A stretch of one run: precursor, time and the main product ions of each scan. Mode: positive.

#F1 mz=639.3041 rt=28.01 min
336.9244[9.1];338.0092[8.6];339.0638[8.8];355.2208[6.3];364.2568[3.7];373.2177[3.8];393.1675[15.2];394.1776[40.8];395.1277[30.3];414.1730[7.7];451.3700[6.6];469.3737[4.2];470.1218[6.3];471.2290[6.7];526.4095[5.9];527.1857[13.3];554.1693[4.1];579.1898[6.0];582.2312[22.4];583.3243[100.0];621.3450[6.0];630.5720[7.8]

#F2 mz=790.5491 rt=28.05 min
184.0891[8.1];332.9798[1.4];336.9479[3.8];438.4921[5.6];446.2991[4.6];466.1922[2.2];474.4831[4.4];481.1312[2.2];487.9185[4.2];492.5176[4.1];507.2064[3.2];508.8927[4.1];514.2405[1.4];552.5528[6.6];556.3922[3.7];603.5531[2.0];605.6387[44.7];616.5090[4.2];631.3854[2.7];666.4100[4.4];692.5170[5.2];714.2178[2.7];731.6207[15.2];754.4231[2.8];759.6931[5.8];772.4170[13.3];773.6195[9.3];790.5444[100.0]

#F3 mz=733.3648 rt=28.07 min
184.0733[100.0];185.0060[4.6];302.9153[6.3];350.7619[3.8];393.2646[3.7];463.2471[4.3];477.2374[4.8];547.2915[13.3];548.5200[8.2];604.4772[11.4];616.5450[4.2];625.1711[5.3];632.6264[4.2];634.4707[4.4];646.3966[4.6];648.1986[6.4];660.3920[4.9];670.2339[5.6];673.4164[14.6];674.8990[10.2];676.4741[6.5];677.8909[6.7];698.4846[6.1];714.9041[27.0];715.6151[25.3];716.5465[8.2];724.0642[6.8];725.0846[7.4]

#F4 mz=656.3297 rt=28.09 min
299.6711[2.6];454.5433[2.7];473.5182[2.2];571.1099[4.3];574.4481[2.1];595.9993[4.5];597.4844[2.8];598.3290[8.0];600.3226[2.3];612.3037[2.5];613.3467[2.3];637.3957[2.4];638.5331[15.6];639.3553[100.0];647.8712[2.6]

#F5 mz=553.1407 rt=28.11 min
140.9890[3.6];184.0708[100.0];185.0743[7.0];479.0565[7.0];494.0938[3.2];495.0877[17.0];553.1404[16.3]

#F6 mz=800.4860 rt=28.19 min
184.0051[100.0];234.1971[8.8];370.1777[8.9];385.1448[9.1];406.2357[8.7];498.3600[11.8];532.3179[15.9];582.5221[10.8];593.6339[25.3];615.4580[18.1];656.4566[9.9];659.3834[11.8];697.3060[10.1];700.4467[12.4];702.6125[14.8];708.8502[10.5];715.1984[16.0];740.4995[37.7];741.4913[49.1];742.5084[14.5];754.7325[9.7];755.6881[13.3];757.1333[21.8];762.1012[10.5];764.6281[9.0];769.5125[20.3];782.5901[74.4];783.7878[17.3]

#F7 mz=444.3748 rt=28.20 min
146.1113[2.8];176.9889[5.5];178.8252[2.5];188.1248[8.8];287.0472[2.6];311.2900[100.0];313.7601[2.5];385.2328[3.9];426.3301[2.9]

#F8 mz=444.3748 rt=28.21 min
139.1047[2.3];188.1772[8.2];235.2687[2.9];304.1100[2.6];305.0975[3.9];310.3496[4.0];311.2325[100.0];325.3481[12.4];345.1152[2.1];358.9154[8.8];367.2831[4.1];371.1566[4.1];384.3616[8.8];385.2792[9.5];388.1297[4.9];399.2304[2.4];403.1307[3.0];408.2890[3.2];409.4415[3.9];410.4703[2.2];412.3900[3.6];413.7201[4.3];426.2966[29.9];427.3578[24.7];436.4311[3.5]

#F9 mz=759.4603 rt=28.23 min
183.9920[16.1];185.0379[2.4];217.1504[11.1];219.0993[21.1];281.0271[3.9];282.0360[2.8];348.9808[2.3];429.1281[2.1];430.0391[2.3];468.2666[24.6];503.3575[5.6];504.2575[5.8];524.2753[100.0];574.3132[4.3];605.7141[4.4];628.6569[2.7];630.2809[58.4];659.2386[2.0];674.5638[2.2];686.4210[20.2];699.3386[5.8];700.7233[4.0];723.5725[2.7];737.0547[2.6];741.4821[10.0];742.5020[12.9]

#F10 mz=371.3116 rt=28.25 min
111.0669[2.3];128.9689[22.0];146.9718[19.6];194.9633[9.7];241.0986[27.4];259.1383[86.9];268.2374[4.2];283.2897[2.3];295.0031[3.7];309.2932[2.6];310.2845[4.7];311.0601[6.8];328.9447[33.9];330.0828[2.0];353.2503[100.0];354.3952[6.9];355.0770[92.3]

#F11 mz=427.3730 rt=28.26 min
101.0585[45.2];109.0997[2.0];111.0426[100.0];129.0529[63.0];147.0629[5.7];214.2575[2.1];269.2075[6.6];324.3238[3.9];409.3118[2.9];409.3306[3.0]

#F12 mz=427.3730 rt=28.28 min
111.0320[3.1];129.0089[11.4];269.1197[100.0];287.1610[24.1];315.3039[2.3];386.1301[2.0];409.2409[7.7];410.2873[5.1]

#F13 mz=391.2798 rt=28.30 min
113.1002[21.8];133.0365[2.3];148.9512[69.6];166.9525[18.9];251.0073[12.8];261.0752[36.1];278.2088[4.1];279.0962[100.0];331.0514[2.8];335.0675[3.0];373.2687[18.0];374.3041[3.1];381.8576[2.9]

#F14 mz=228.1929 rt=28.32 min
151.0651[2.9];175.0926[34.1];193.1212[89.5];210.1474[17.7];211.1132[100.0]

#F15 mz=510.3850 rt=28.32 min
104.1058[100.0];124.9982[3.6];184.0708[18.8];449.2341[3.4];510.3842[42.3]

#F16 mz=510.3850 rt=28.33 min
104.0712[48.5];167.9791[4.7];184.0516[18.1];239.9787[4.4];283.3257[5.6];310.2685[4.7];338.3500[6.3];351.1420[4.0];356.3417[4.1];369.2848[5.3];382.2189[6.1];390.1642[4.4];412.9784[3.7];423.5030[3.9];425.1696[5.5];446.3527[3.5];447.3280[7.3];449.2839[100.0];450.2763[19.4];452.3218[21.0];453.2245[7.5];454.2693[6.8];474.5444[4.5];479.2957[3.9];487.9236[4.8];492.3590[60.2];493.3851[79.1];501.9281[11.3]

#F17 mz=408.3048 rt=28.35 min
91.0531[5.2];93.0687[21.0];95.0844[69.4];97.1000[5.8];102.0536[5.5];105.0684[10.3];107.0841[44.0];109.0998[65.4];111.1154[5.5];119.0144[22.9];119.0843[9.8];121.0996[52.3];123.1152[46.9];133.1000[7.6];135.1150[36.0];136.0408[100.0];137.1305[22.4];147.1149[10.3];148.0406[4.9];149.1304[58.9];161.1302[12.1];163.1462[20.5];175.1460[5.2];177.1612[8.1];189.1603[6.8];191.1764[8.4];203.1761[9.8];217.1920[7.6]

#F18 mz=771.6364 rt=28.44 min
183.9346[19.5];239.1365[4.2];247.1651[5.4];285.1606[5.2];513.1102[4.8];518.9601[7.3];558.4493[4.4];564.5486[14.5];580.6259[6.6];633.5486[7.1];641.5248[4.3];646.5278[7.1];671.2738[5.2];673.7081[27.9];680.4492[7.7];690.7168[4.3];699.3661[16.0];710.4492[3.9];711.4839[13.1];712.5720[100.0];713.3037[14.5];715.2510[7.1];729.0942[17.9];730.1031[6.6];738.3273[29.7];739.6000[3.5];753.5181[32.4];754.5496[8.1]

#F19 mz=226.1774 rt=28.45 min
163.1310[2.0];173.0351[31.5];191.0713[35.0];208.1000[100.0];209.0640[52.9]

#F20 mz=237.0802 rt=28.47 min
116.9667[100.0];134.9769[10.5];152.9873[3.0];195.0336[69.1]

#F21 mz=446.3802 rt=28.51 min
177.0790[10.2];192.0580[7.2];217.9270[8.5];253.0051[7.9];258.9951[38.1];279.2079[17.2];287.1808[8.5];293.2740[9.2];302.2016[8.0];308.2045[8.4];311.2213[10.4];312.3635[22.0];335.1137[14.1];361.0113[8.2];372.2794[8.9];385.7323[9.4];386.4426[33.2];387.2632[30.9];388.4401[18.2];390.1185[9.2];391.0857[75.7];401.9240[8.0];404.4169[23.1];411.0743[35.3];428.4822[100.0];429.4290[96.9];430.2381[61.0];437.3559[16.1]

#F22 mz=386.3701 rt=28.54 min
104.0693[9.8];297.2758[3.3];308.2899[2.6];310.3063[14.5];324.3215[8.4];325.3250[100.0];336.2830[3.7];354.2955[46.8];368.3117[9.9]

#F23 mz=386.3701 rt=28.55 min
190.9958[2.0];212.1390[2.3];241.8935[4.8];288.0742[3.5];297.3658[4.8];300.1839[2.4];322.9677[2.5];324.3770[9.7];325.3550[100.0];326.3177[17.3];327.2325[2.2];328.2216[2.4];354.3493[70.0];368.2816[73.8];369.3336[11.7];377.2793[5.5];386.3733[12.7]

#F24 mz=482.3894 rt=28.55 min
104.1059[100.0];124.9988[4.0];125.0588[2.0];128.9510[2.4];133.0843[8.4];184.0710[15.8];283.1697[3.1];329.1660[3.3];341.3011[22.2]

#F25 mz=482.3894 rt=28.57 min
104.1251[13.5];125.0505[2.3];126.1497[2.0];283.1298[9.5];309.2591[2.4];310.1922[2.9];338.7336[2.4];340.1930[2.1];341.3266[20.4];381.4483[2.5];385.2165[2.0];397.1567[3.1];398.1080[2.4];422.3258[6.2];423.1218[4.1];424.3206[7.9];430.4178[2.2];434.2996[2.1];436.3733[4.0];437.4205[7.9];440.4506[2.2];446.4376[3.1];447.3940[3.6];450.3690[2.0];452.2938[2.7];464.3511[100.0];465.4089[73.0];473.7503[11.8]

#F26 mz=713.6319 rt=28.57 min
133.0833[4.6];135.0784[11.5];146.9797[4.8];149.0941[5.0];182.1953[3.2];184.0705[79.5];191.1402[100.0];192.1434[40.7];248.1205[3.4];321.1797[5.0];324.1995[5.7];328.9526[5.9];331.2928[3.2];340.2966[4.0];350.3035[4.0];378.2472[6.4];380.2531[3.2];448.2986[4.1];499.1317[4.0];509.4820[8.4];584.2699[3.4];643.5320[3.4];655.4631[10.7];707.8513[3.5]

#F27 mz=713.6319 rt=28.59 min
191.1485[3.2];328.3600[5.4];329.3232[7.0];378.3782[4.4];423.3363[6.5];463.4169[6.0];509.5586[5.6];531.9123[3.4];574.0739[3.1];584.4692[3.3];585.1046[5.4];587.1484[4.6];601.9534[3.5];616.4901[3.8];634.8545[4.1];641.3076[12.7];651.1410[5.2];654.3563[5.3];655.5610[32.2];656.4795[5.8];658.3344[5.6];669.3802[16.8];671.2603[5.1];679.1637[8.1];686.3801[3.5];692.0247[3.4];696.5186[25.9];697.4366[100.0]

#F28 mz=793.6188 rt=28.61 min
184.0117[28.4];259.1779[6.7];415.1163[8.5];464.2163[9.9];468.8660[9.5];485.3138[6.9];509.3474[11.7];537.2147[8.0];552.0747[36.6];592.6473[7.8];608.3676[9.4];633.0583[6.7];660.5470[9.1];677.4087[6.7];695.6223[10.6];706.6487[21.9];707.5654[9.6];708.3810[15.0];719.3755[9.1];733.3293[19.4];734.6313[33.0];736.3368[16.4];747.5656[14.1];771.4595[7.3];775.6135[66.2];776.7318[42.4];786.1555[14.8];793.6155[100.0]

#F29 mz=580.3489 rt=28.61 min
100.1101[4.1];104.1054[7.5];106.0481[10.7];109.0994[3.2];116.9660[4.2];184.0705[48.6];185.0748[5.1];186.0747[3.8];195.0337[5.2];224.9749[11.1];265.9855[5.0];266.9853[100.0];267.9580[31.7];267.9892[8.4];268.9589[21.0];300.7366[2.4];337.0151[3.6];350.2928[2.9];393.0843[7.8];395.3477[4.8];493.1572[2.7];502.0268[2.9];525.1649[4.5];553.9114[2.9]

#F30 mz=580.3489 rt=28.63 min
184.0376[11.2];185.1371[3.7];195.0070[100.0];253.0607[3.8];267.0878[9.9];282.2735[3.0];395.4271[9.3];396.2565[2.9];439.3790[3.2];475.2946[5.4];476.1305[3.5];496.1825[5.0];517.4368[4.8];519.3099[3.2];520.3069[13.2];521.2922[5.0];522.3663[12.6];525.2582[55.5];535.5254[7.6];536.6243[5.6];542.4220[4.2];544.6023[3.8];545.6542[3.8];561.5221[20.3];562.4089[79.2];563.4290[36.4];564.1647[21.3];571.7836[10.5]

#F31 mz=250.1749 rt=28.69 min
153.0676[1.5];164.9182[1.6];223.9737[3.7];232.0716[1.4];233.0329[0.8];241.9841[11.6];250.1743[100.0]

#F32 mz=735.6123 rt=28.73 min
184.0016[100.0];185.0498[32.3];219.0859[11.2];333.2176[14.4];408.2113[18.4];409.3275[11.8];494.2214[45.6];519.3671[25.6];534.4114[12.5];547.5377[14.0];590.8078[16.9];632.4686[15.0];646.6686[13.4];649.9927[25.9];653.4786[11.9];658.4971[10.2];661.6283[20.0];675.4500[34.7];677.5947[16.9];679.5391[10.7];689.8550[19.8];690.6576[10.2];700.3898[12.1];703.4060[14.3];717.5856[97.2];718.5876[47.9];725.9594[24.3];729.6823[13.0]

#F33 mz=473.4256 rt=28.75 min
145.1478[7.0];147.1112[6.4];220.2587[9.9];237.1729[15.2];244.1551[5.2];314.2179[7.4];330.3932[7.0];335.2719[7.6];357.2894[8.8];361.1373[6.7];375.3326[7.3];388.2031[12.0];397.3031[6.8];399.2271[7.4];410.3935[7.5];413.3603[38.4];414.4123[5.2];415.2399[19.1];417.3195[57.4];418.4723[7.1];427.2568[9.7];429.3170[7.2];430.9721[8.3];437.3761[5.5];438.3622[8.5];455.3807[100.0];456.2605[33.6];467.0142[5.5]

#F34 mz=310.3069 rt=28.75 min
309.3224[7.7];310.1328[0.6];310.1647[0.6];310.1959[0.5];310.2197[1.6];310.2566[2.0];310.3062[100.0];310.3784[0.6]

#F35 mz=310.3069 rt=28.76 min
121.1291[5.7];137.1074[5.0];143.0116[5.3];162.0023[3.7];163.1281[4.5];175.2197[6.7];184.1806[4.3];195.2517[10.2];214.2336[7.7];220.1352[5.5];221.1713[3.7];225.8038[7.0];232.1625[13.0];240.0979[4.2];246.2187[11.7];246.9763[9.8];250.0856[26.7];251.0472[5.6];252.2042[6.0];264.1517[7.6];265.1223[28.5];266.1457[6.9];268.2046[4.1];275.2352[18.6];282.3077[5.2];292.2136[100.0];293.2938[46.6];294.0364[3.6]

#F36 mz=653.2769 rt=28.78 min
184.0708[2.4];329.0926[9.8];369.1776[21.0];385.1545[4.3];409.0577[5.9];447.1632[6.0];541.1496[35.2];597.2114[100.0];653.2721[75.9]

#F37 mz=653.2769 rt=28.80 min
329.0529[3.0];369.1710[30.9];447.1557[10.2];541.1583[9.8];597.2005[100.0]

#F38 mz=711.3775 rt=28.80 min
163.1105[2.6];181.0235[4.2];184.0703[10.7];219.1709[11.7];267.1467[2.1];369.1776[100.0];447.1634[30.7];597.2755[2.5];621.3035[6.2];653.3270[4.1]

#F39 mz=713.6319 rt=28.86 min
191.0802[2.5];321.2419[5.8];369.2751[4.4];370.2591[6.1];371.2597[4.4];377.2800[13.4];394.1756[2.2];422.3253[3.5];448.2103[2.0];463.2048[2.5];500.2372[15.8];528.1909[4.2];551.3975[2.3];584.3728[6.0];599.2716[3.1];628.3191[3.6];640.3405[15.7];653.2356[12.2];654.4607[15.9];655.3325[71.4];670.9775[3.2];672.0566[2.1];677.4197[2.6];678.3790[2.8];685.6033[2.1];695.4584[9.6];696.4279[100.0];704.9509[2.6]

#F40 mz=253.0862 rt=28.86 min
95.0845[15.9];97.1000[4.8];107.0840[5.2];108.9253[100.0];109.0999[17.8];113.0582[4.0];116.9666[70.6];120.9804[6.8];121.0999[6.1];123.1155[10.1];126.9353[10.0];132.9614[27.2];135.1159[6.0];137.1308[6.0];138.9911[10.0];139.1112[4.7];140.9877[6.0];150.9542[14.8];151.1116[5.5];168.9819[61.1];192.9993[6.7];195.0334[32.3];196.1669[6.6];197.1169[5.1];229.9208[46.9];235.1423[6.1];235.1796[6.9];239.9156[15.2]

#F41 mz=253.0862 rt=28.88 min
59.0787[23.8];109.1420[3.6];124.0807[2.4];127.1692[2.9];135.1346[4.9];139.1292[2.6];151.0776[10.6];153.1704[3.0];155.0812[4.7];156.9920[2.8];169.0537[20.9];175.0229[8.1];177.0161[5.6];179.0732[4.5];181.0958[2.3];183.1197[5.3];193.0091[43.3];195.0226[100.0];196.1007[10.0];197.1559[11.7];207.1434[16.3];208.9845[2.5];210.9819[94.5];217.2261[14.7];234.1420[6.4];235.1560[94.1]

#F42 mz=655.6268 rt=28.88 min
117.0686[2.4];223.1084[2.5];330.0951[4.0];331.0876[4.2];369.1757[2.7];370.1797[4.8];371.1845[2.7];410.0587[2.6];411.0555[4.7];449.1685[2.2];542.1548[7.9];543.1501[31.7];598.2143[14.3];599.2128[100.0]

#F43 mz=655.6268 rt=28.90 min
369.1067[10.8];370.1698[20.8];371.1594[16.9];447.1665[2.0];448.2704[5.2];449.1835[6.7];542.5020[2.8];543.2545[7.2];598.2720[12.2];599.2327[100.0];600.2225[7.2];637.3619[2.0];638.4063[6.7]

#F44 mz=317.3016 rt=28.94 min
75.0900[28.6];93.0487[95.6];107.0536[9.3];141.1240[3.3];225.2799[4.2];257.2161[2.8];267.3173[2.3];271.2618[10.1];273.0785[3.2];274.2423[2.1];275.2309[2.7];285.1483[4.1];299.2917[100.0];300.2607[2.6];317.3038[2.5]

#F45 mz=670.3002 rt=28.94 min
95.0441[5.2];119.8613[6.2];120.0505[5.2];137.1836[5.0];144.8567[7.6];181.0238[22.0];184.0708[72.5];193.8797[5.5];207.9736[5.8];227.1251[10.3];283.1058[9.0];283.2582[7.8];312.2718[6.2];313.1150[21.9];314.1197[19.7];339.2802[6.9];345.3993[5.9];359.4439[5.3];369.1768[65.0];370.1818[77.4];558.2026[60.8];613.2567[9.6];614.2641[100.0];616.0142[5.9]

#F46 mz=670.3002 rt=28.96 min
369.1581[3.5];370.0990[4.6];482.4440[4.2];557.4120[2.2];558.2735[7.5];585.0992[5.6];609.8671[7.8];611.3874[4.9];612.4780[2.7];613.6631[29.5];614.3512[100.0];615.4017[3.2];634.7246[3.7];651.6524[3.6];652.6777[16.3];653.3587[52.3];661.5373[2.5]

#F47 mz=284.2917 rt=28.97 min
139.0386[5.4];140.0008[10.0];146.1848[7.6];177.1111[7.0];185.1878[11.6];206.2405[5.8];208.1591[8.5];220.2769[10.6];224.2771[22.1];225.0604[10.7];229.1522[6.7];238.0732[22.8];239.2863[15.8];249.0508[52.6];256.2090[9.9];266.1743[72.4];267.1810[100.0];275.9213[7.1]

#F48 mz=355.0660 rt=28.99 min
103.0562[8.5];175.1196[12.2];199.0763[2.6];255.1351[3.1];266.9423[100.0];268.9979[3.5];280.3092[2.6];281.2548[5.3];284.9020[5.5];295.1675[2.4];297.1107[2.0];299.1102[4.5];311.2519[2.2];336.3527[6.2];337.2742[22.3];338.3777[5.9]

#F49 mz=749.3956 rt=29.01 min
183.9841[100.0];185.1153[17.6];365.3847[4.1];433.2018[4.4];461.2653[4.3];509.6674[4.4];563.6841[11.5];564.5664[35.8];619.9893[4.1];621.9957[6.5];625.4382[6.1];637.4138[6.6];651.4856[10.3];652.8369[7.2];653.4740[49.6];664.2230[4.7];673.4139[4.2];686.1727[8.7];687.4764[4.1];688.8428[4.8];689.7518[10.8];698.5411[19.6];705.3306[6.0];714.3975[4.3];730.7113[19.9];731.6420[30.4];732.4048[6.6];740.2961[15.1]

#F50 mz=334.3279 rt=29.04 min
156.1508[5.6];163.1468[3.5];171.2231[4.7];182.2345[9.1];198.2330[7.8];208.2262[4.0];219.2713[4.7];224.1375[8.5];226.2509[5.2];233.2125[5.1];235.2061[5.2];237.2908[5.1];239.2487[4.2];240.2939[9.8];243.2517[3.9];247.2823[6.7];250.0727[6.0];260.1706[6.4];263.2815[3.5];264.2849[7.1];274.3444[7.9];276.2032[11.0];288.2472[13.2];298.1434[3.4];306.3787[4.7];316.3116[25.3];317.3100[100.0];317.9632[4.1]

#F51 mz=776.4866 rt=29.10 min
184.0725[45.2];233.1803[5.7];358.1910[5.4];420.2697[6.9];460.9197[5.3];466.5032[4.2];540.3864[4.8];586.3712[4.9];588.3593[19.8];591.5964[30.2];635.9248[6.1];677.6482[9.4];678.7437[14.1];689.4932[7.7];691.4417[19.2];692.4890[4.6];694.6517[12.2];716.4836[6.6];717.4559[14.3];718.3523[26.7];719.3833[6.7];732.1213[16.8];744.4352[4.4];745.0807[4.1];753.3766[7.2];758.4415[15.1];759.4048[11.8];776.4803[100.0]

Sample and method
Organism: Homo sapiens
Mass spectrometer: LTQ Orbitrap Velos
Preparation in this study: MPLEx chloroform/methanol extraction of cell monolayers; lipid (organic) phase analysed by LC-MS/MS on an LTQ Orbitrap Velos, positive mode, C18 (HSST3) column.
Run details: extract: MPLEx chloroform/methanol, organic phase (lipids); method: lipidomics LC-MS/MS, positive mode, C18 column, LTQ Orbitrap Velos; material: cultured lung cells, lipid extract; time: 7 h; strain: Calu-3; treatment: pandemic H1N1 influenza virus (Cal04)
Title: Human Calu-3 cell lipidome response to H1N1
